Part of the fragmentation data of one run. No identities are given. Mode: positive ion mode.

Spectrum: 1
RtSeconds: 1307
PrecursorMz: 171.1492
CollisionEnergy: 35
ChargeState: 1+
mz: [72.0948,89.1181,108.1405,111.0543,130.1510,135.1178,136.1013,143.1814,153.1221,154.1904]
y: [162,999,12,10,47,21,67,36,312,119]

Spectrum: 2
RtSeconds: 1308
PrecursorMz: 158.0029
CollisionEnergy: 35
mz: [107.0212,117.0133]
y: [256,999]

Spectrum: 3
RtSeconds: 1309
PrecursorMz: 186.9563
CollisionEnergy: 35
mz: [97.0444,115.0126,125.0151,128.9827,136.0680,141.0697,143.0973,145.9385,159.1280,163.9419]
y: [167,295,265,78,19,12,199,999,14,93]

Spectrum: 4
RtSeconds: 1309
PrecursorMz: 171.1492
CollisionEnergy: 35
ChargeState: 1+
mz: [107.0904,108.1495,114.9710,125.1264,126.1019,127.1608,129.0814,130.1420,136.1265,140.9298,143.1602,153.1521,154.1953]
y: [16,21,14,65,43,27,39,300,222,13,160,999,339]

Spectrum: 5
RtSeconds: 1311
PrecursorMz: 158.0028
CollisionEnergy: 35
mz: [95.1293,97.0321,100.9550,107.0112,111.1023,113.1161,114.1012,115.0040,116.9950,118.0767,129.0520,139.1789,140.1330,140.9769]
y: [36,489,21,270,24,18,18,82,999,47,50,55,17,16]

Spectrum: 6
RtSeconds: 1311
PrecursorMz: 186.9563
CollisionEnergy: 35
mz: [88.0931,97.0537,114.9904,124.9737,128.9879,135.9044,138.1686,142.1676,143.0770,146.0363,163.9963,169.1017]
y: [29,157,336,239,100,23,11,25,224,999,87,40]

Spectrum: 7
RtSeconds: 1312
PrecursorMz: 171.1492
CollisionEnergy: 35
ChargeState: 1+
mz: [58.0710,91.0345,95.1084,97.0913,98.8920,101.1348,127.0513,129.0863,130.0594,135.0796,136.0616,141.0788,142.1874,143.1828,149.9276,153.0507,154.1495,156.0961,161.1652]
y: [12,28,33,24,20,52,28,64,368,133,337,38,18,182,40,999,440,16,13]

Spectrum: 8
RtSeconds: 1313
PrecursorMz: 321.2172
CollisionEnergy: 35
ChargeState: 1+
mz: [120.1370,146.1300,147.1381,149.1900,157.0805,164.0568,166.1115,167.1918,192.1427,193.1257,216.0826,217.1606,234.0939,235.1186,257.2591,262.1434,263.0843,275.1205,276.2117,278.1937,278.9062,279.7728,281.0167,285.1396,302.2640,303.1836,304.1802,312.6791]
y: [999,273,24,17,39,46,646,58,246,21,200,34,357,83,38,103,25,107,42,12,27,16,20,21,57,83,42,13]

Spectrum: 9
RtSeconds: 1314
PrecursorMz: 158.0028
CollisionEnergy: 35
mz: [107.0502,114.1300,116.9978]
y: [257,12,999]

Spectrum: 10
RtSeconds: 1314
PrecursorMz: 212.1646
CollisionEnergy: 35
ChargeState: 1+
mz: [97.1249,110.1421,112.1450,117.1374,119.1604,149.1640,159.2068,165.2100,166.1854,194.1975,195.2086]
y: [11,390,11,47,49,90,246,16,11,999,53]

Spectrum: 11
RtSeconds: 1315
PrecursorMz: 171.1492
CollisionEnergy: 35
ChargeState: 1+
mz: [72.0933,89.0989,129.8774,135.9845,143.0061,153.1679]
y: [152,999,30,18,29,126]

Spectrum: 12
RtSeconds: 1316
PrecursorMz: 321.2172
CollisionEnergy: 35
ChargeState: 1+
mz: [120.0789,128.1517,146.0280,147.1762,149.1039,157.1468,164.1633,166.0646,167.1718,192.0726,193.2066,216.1156,229.1151,234.1308,235.0912,257.1055,262.2065,275.1613,276.2081,279.0439,279.9548,285.0108,288.7780,302.1428,303.1421,304.0945,312.3603]
y: [999,14,287,40,22,22,40,703,70,232,20,178,12,405,70,22,126,90,28,17,19,13,12,21,49,14,14]

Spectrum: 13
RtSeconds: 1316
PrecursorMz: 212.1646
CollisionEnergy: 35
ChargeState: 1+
mz: [94.1173,107.1083,110.1161,119.1488,126.1364,138.0392,149.1661,150.1952,159.1644,176.1408,177.1724,194.2057]
y: [30,25,378,42,14,12,86,33,259,83,183,999]

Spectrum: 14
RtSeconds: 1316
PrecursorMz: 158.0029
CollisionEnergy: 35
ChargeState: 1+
mz: [107.0576,117.0060]
y: [250,999]

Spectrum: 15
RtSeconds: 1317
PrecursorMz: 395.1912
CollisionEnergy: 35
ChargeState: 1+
mz: [127.1501,128.9992,147.1483,231.0299,248.8720,267.2631,322.9353,333.0096,349.1348,350.4166,354.0689,358.7860,363.2358,364.4109,367.8412,371.8983,376.0232,376.8427,385.2781]
y: [29,91,366,155,116,15,15,27,16,31,26,89,14,15,15,16,114,999,28]

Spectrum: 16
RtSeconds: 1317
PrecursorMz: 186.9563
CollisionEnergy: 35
mz: [97.0430,114.9868,125.0192,129.0264,136.0395,141.0703,142.1310,143.0493,145.9436,163.8813,169.1433]
y: [160,279,251,86,16,12,23,191,999,95,34]

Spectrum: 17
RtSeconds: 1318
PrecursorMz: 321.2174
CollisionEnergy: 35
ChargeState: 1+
mz: [120.1160,121.1179,146.0714,149.1239,163.9754,166.0698,167.0479,190.9150,192.1128,193.1522,216.1897,217.2748,234.1191,235.2707,257.2385,262.1794,263.1889,274.0731,275.2202,276.0591,278.9835,279.9764,281.1104,285.0060,302.2797,303.1556,304.1653,313.3712]
y: [999,94,288,30,53,715,71,18,278,36,217,18,469,72,26,122,19,15,125,17,29,21,20,15,62,94,28,17]

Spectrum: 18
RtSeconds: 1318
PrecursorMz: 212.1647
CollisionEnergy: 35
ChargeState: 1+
mz: [93.1224,119.1240,135.1657,147.1928,149.1565,159.1761,165.1997,194.2038,195.2369]
y: [70,31,149,26,82,262,19,999,41]

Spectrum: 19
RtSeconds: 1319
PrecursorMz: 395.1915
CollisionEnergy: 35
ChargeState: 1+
mz: [127.1623,129.0677,147.0556,187.0463,212.9425,230.9786,236.9462,249.0928,307.1558,332.9756,340.8822,349.1366,358.7195,363.3182,371.7771,376.2085,376.9081]
y: [30,87,420,12,13,204,15,179,10,47,70,13,99,16,10,148,999]

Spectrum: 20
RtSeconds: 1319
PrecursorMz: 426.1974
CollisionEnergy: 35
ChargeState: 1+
mz: [143.1792,161.0575,212.8773,231.0201,354.8182,361.6861,372.0540,372.9070,388.7042,390.2746,391.0107,406.4604,408.2130,408.9931]
y: [33,52,13,224,66,10,113,505,14,466,999,15,119,142]

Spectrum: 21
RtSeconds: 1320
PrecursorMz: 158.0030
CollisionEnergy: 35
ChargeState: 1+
mz: [107.0256,117.0290]
y: [274,999]

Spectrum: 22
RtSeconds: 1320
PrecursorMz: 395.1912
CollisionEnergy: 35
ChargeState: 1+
mz: [127.1366,129.1220,147.0399,212.9935,231.0116,249.0981,297.2153,333.0008,340.3231,341.0842,359.1921,376.1138,376.8980]
y: [37,191,848,14,191,202,15,45,25,46,65,170,999]

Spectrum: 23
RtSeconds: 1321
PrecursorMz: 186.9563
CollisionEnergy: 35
mz: [97.0313,114.9893,124.9795,129.0724,136.0697,142.9494,145.9478,163.9217,169.1166]
y: [172,295,250,92,13,249,999,86,25]

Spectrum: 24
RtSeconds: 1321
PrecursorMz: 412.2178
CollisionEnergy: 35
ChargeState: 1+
mz: [147.0557,198.1136,231.1794,233.0739,283.1436,311.2983,325.1435,338.7728,346.9617,347.6840,350.7128,353.3628,358.4396,370.9266,376.2701,377.0771,378.1883,380.0655,381.9919,388.4685,393.9135,394.7437,397.0540,403.1019,403.7369]
y: [16,10,36,10,86,15,36,12,11,13,23,73,18,38,87,307,14,19,14,14,154,999,30,13,21]

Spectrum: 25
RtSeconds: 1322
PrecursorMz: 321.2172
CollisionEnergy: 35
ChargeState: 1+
mz: [103.0771,120.1499,128.0959,146.0752,149.0856,164.1649,166.1878,192.0445,201.2334,216.1445,230.2057,234.0775,244.2548,262.1065,263.1915,265.1586,275.2885,276.2618,279.3460,280.0223,285.2764,287.1697,287.8657,289.1690,297.7344,303.0981,304.1309,312.2385]
y: [33,999,30,293,13,59,664,253,13,244,16,469,18,104,22,12,144,29,39,45,49,12,12,14,17,213,109,37]

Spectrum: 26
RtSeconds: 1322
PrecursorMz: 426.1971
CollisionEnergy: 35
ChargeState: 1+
mz: [160.9814,212.8860,231.0499,249.1095,324.9491,355.0126,362.3134,367.1781,372.2639,372.9970,390.1275,390.8702,394.8904,406.4077,407.4219,408.2066,408.9372]
y: [52,14,170,18,12,51,79,37,83,416,222,999,16,16,21,84,151]

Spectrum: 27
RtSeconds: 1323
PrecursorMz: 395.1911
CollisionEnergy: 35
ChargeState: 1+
mz: [127.1573,129.0726,146.9901,187.1142,212.9637,231.0291,236.9857,249.1284,333.1094,340.8301,358.2091,358.9532,376.2154,376.9510]
y: [29,200,999,11,11,124,11,132,40,61,20,85,151,683]

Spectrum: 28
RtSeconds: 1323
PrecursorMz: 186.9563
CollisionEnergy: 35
mz: [97.0138,115.0258,124.9803,129.0464,136.0108,138.0877,142.9623,145.9618,163.9857]
y: [154,303,242,85,13,14,229,999,97]

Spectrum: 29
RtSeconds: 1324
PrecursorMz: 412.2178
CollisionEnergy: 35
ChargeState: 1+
mz: [202.8948,231.1144,247.2450,265.2004,283.1682,291.2500,322.8750,325.1868,334.9055,340.3665,344.9015,351.2194,353.2007,366.1396,368.1922,375.0410,376.3374,376.9736,377.7731,381.0131,383.7484,384.8529,390.8787,392.9864,393.9854,394.7660,396.8146,403.0617]
y: [17,30,18,37,39,15,29,39,19,11,18,39,127,38,17,15,54,210,27,12,41,14,12,87,169,999,19,42]

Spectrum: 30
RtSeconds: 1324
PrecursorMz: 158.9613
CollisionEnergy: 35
mz: [97.0187,100.9877,107.0704,115.0043,117.0138,118.0236,128.9830,131.1043,138.0603]
y: [999,34,34,162,136,98,77,16,12]

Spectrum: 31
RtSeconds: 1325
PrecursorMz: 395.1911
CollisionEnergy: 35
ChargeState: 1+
mz: [147.0465,148.1159,207.1557,230.9557,232.1263,245.2119,249.0724,272.3333,310.0568,318.8165,323.0815,331.1529,334.0629,337.1490,341.0463,342.1557,350.1681,351.2578,352.2630,355.2099,355.8598,358.9196,360.2901,364.1284,377.0431,378.1040,379.4673,387.3768]
y: [454,290,51,111,57,65,33,65,57,35,70,65,67,99,86,68,32,56,94,183,33,30,95,81,572,999,71,37]

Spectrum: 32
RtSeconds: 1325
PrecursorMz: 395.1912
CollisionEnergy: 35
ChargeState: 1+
mz: [127.0243,129.1435,147.0138,187.1597,213.1329,230.9499,248.2614,249.0262,297.1384,323.1667,330.2786,333.0255,335.0548,340.3649,341.0882,358.2367,358.9496,375.1947,376.2918,376.9026]
y: [25,201,999,11,13,206,21,148,13,10,17,41,10,14,68,50,110,17,213,914]

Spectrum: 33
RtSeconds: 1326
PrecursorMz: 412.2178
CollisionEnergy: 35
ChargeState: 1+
mz: [146.9956,198.0856,200.2401,232.8545,247.1584,265.1807,283.2683,325.1366,332.2846,347.6700,353.1907,353.8947,358.8434,366.1525,377.1693,380.1100,388.7083,391.1909,393.9340,394.8100,403.0838,403.8426]
y: [11,30,13,10,25,58,37,36,15,15,53,16,20,33,93,32,16,11,229,999,34,12]

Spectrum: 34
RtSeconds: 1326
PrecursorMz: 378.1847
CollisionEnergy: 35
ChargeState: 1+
mz: [130.0486,150.1822,225.1303,243.2090,271.1630,291.0892,319.1436,360.1048]
y: [11,16,15,277,999,133,351,11]

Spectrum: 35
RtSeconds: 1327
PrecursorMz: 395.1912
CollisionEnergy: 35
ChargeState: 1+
mz: [146.8900,148.1157,231.0406,232.1199,249.1251,250.8568,259.9336,274.8720,307.2775,321.7467,329.9520,331.2320,332.9736,335.8025,338.2134,349.1556,351.2122,352.2610,355.4378,360.0750,368.0473,372.7832,377.1489,377.9874,379.1047,380.4067,387.2554,388.4007]
y: [387,283,89,127,143,61,38,75,38,76,65,147,53,152,76,69,134,55,54,128,70,77,942,999,139,68,142,61]

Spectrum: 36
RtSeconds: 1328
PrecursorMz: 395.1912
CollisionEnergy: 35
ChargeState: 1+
mz: [127.1386,129.1403,146.9866,213.0721,231.0796,248.9316,333.2006,340.8624,358.1684,358.9529,376.8004]
y: [16,79,339,14,104,68,17,53,19,124,999]

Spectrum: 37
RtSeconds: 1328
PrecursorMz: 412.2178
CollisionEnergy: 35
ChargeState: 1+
mz: [283.2790,325.0064,353.2150,376.4546,377.0922,392.9603,394.1147,394.9077]
y: [15,10,26,70,223,11,111,999]

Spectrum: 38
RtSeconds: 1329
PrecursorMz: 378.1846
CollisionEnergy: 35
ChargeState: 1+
mz: [150.1466,218.1404,225.2056,231.1076,232.1458,243.1574,271.1064,291.1751,319.1121,359.0244,360.0201]
y: [18,12,11,26,11,272,999,142,345,26,42]

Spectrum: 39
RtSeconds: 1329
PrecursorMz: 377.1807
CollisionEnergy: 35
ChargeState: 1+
mz: [109.0862,127.0310,129.0920,147.1009,187.1347,212.9919,231.0311,237.1479,255.1182,297.2021,315.1155,317.1493,323.1362,340.1251,340.9781,358.1694,358.9537]
y: [13,84,11,12,41,36,928,47,30,16,130,15,28,72,263,113,999]

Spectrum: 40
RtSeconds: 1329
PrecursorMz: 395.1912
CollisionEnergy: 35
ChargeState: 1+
mz: [129.0660,146.9293,147.8705,231.0479,232.0485,248.7919,251.2255,261.2626,275.2114,289.7217,308.0932,330.8023,335.9696,338.8939,341.9876,351.3272,352.2708,355.1836,359.2704,361.0805,364.8117,372.9794,374.3591,377.1979,378.1138,379.1479,386.4531,387.8999]
y: [44,87,56,140,46,112,94,49,116,70,44,70,77,51,104,57,68,120,185,54,172,283,111,610,999,119,124,48]

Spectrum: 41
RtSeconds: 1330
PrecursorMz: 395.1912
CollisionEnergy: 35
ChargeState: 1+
mz: [129.1211,147.0769,231.0418,249.0605,340.9306,358.9114,376.8520]
y: [16,71,78,16,24,141,999]

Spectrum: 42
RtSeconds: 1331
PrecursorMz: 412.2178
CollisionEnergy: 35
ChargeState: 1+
mz: [358.9623,376.9110,394.2832,394.9508]
y: [12,366,337,999]

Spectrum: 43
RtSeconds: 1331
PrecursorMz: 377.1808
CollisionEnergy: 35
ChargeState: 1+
mz: [127.1521,187.1854,212.9847,231.0107,237.0140,255.1966,315.1645,323.1146,340.0970,340.9036,358.9374]
y: [59,45,32,758,36,26,133,15,44,193,999]

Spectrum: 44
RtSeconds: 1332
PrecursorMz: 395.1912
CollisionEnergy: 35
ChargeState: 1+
mz: [126.9643,147.0898,189.1443,220.2260,231.2087,238.2981,241.1581,249.3139,279.0363,280.1476,297.2682,320.9246,331.1295,332.8748,337.3256,340.3009,345.8289,350.2113,352.1770,355.3000,359.0116,360.1482,360.9306,365.3617,372.8510,376.9633,378.0519,379.1465]
y: [22,59,16,15,51,22,47,17,43,16,13,14,41,25,24,40,18,22,38,57,28,62,17,38,42,999,272,44]

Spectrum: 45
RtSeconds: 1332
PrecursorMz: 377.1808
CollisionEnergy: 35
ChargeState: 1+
mz: [150.0893,185.1706,218.1109,225.1180,231.1658,243.1202,271.1481,291.1738,319.1489,358.9009,360.0152]
y: [18,13,10,13,31,258,999,143,346,28,48]

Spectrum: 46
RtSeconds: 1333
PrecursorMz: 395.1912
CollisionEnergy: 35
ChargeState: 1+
mz: [147.0715,231.0530,341.0154,358.3429,359.0814,376.2999,376.9333]
y: [29,74,18,24,130,126,999]

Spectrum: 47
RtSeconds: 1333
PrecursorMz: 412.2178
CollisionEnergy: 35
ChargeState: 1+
mz: [359.1093,376.3840,377.0557,393.2342,394.7896]
y: [14,49,246,14,999]

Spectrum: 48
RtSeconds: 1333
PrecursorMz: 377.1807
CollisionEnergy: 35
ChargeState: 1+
mz: [109.1237,127.1409,187.1388,213.0818,231.0256,237.1616,255.1124,297.2249,315.1643,323.1403,340.0936,340.8454,358.3632,358.9990]
y: [13,66,49,44,896,40,27,10,136,19,29,239,156,999]

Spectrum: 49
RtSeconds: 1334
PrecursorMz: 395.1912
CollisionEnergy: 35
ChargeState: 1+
mz: [146.9487,187.1377,204.1475,231.1526,232.1196,260.2087,308.1858,340.0974,341.0883,358.9603,360.2202,363.1032,376.8835,378.0669,379.1885]
y: [33,10,12,27,11,14,10,10,16,83,10,13,999,88,16]

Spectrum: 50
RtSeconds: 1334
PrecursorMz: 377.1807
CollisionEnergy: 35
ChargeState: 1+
mz: [150.1711,185.2254,225.2707,231.1756,232.1076,238.0697,243.2014,271.2305,291.1727,303.2968,315.0134,316.0405,319.1148,340.2873,341.2329,342.0369,358.3686,359.0223,360.1418,363.0408]
y: [20,30,11,87,71,16,263,999,194,11,28,16,289,21,26,18,38,98,139,11]

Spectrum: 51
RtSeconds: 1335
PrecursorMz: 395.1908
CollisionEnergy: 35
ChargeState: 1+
mz: [147.0960,231.0306,340.8217,359.1457,376.8338]
y: [16,53,17,108,999]

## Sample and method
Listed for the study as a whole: Physcomitrium patens, blank sample
Mass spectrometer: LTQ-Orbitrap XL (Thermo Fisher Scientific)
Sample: treatment: control; tissue: gametophore; organism: Physcomitrium patens; strain: Gransden
Study: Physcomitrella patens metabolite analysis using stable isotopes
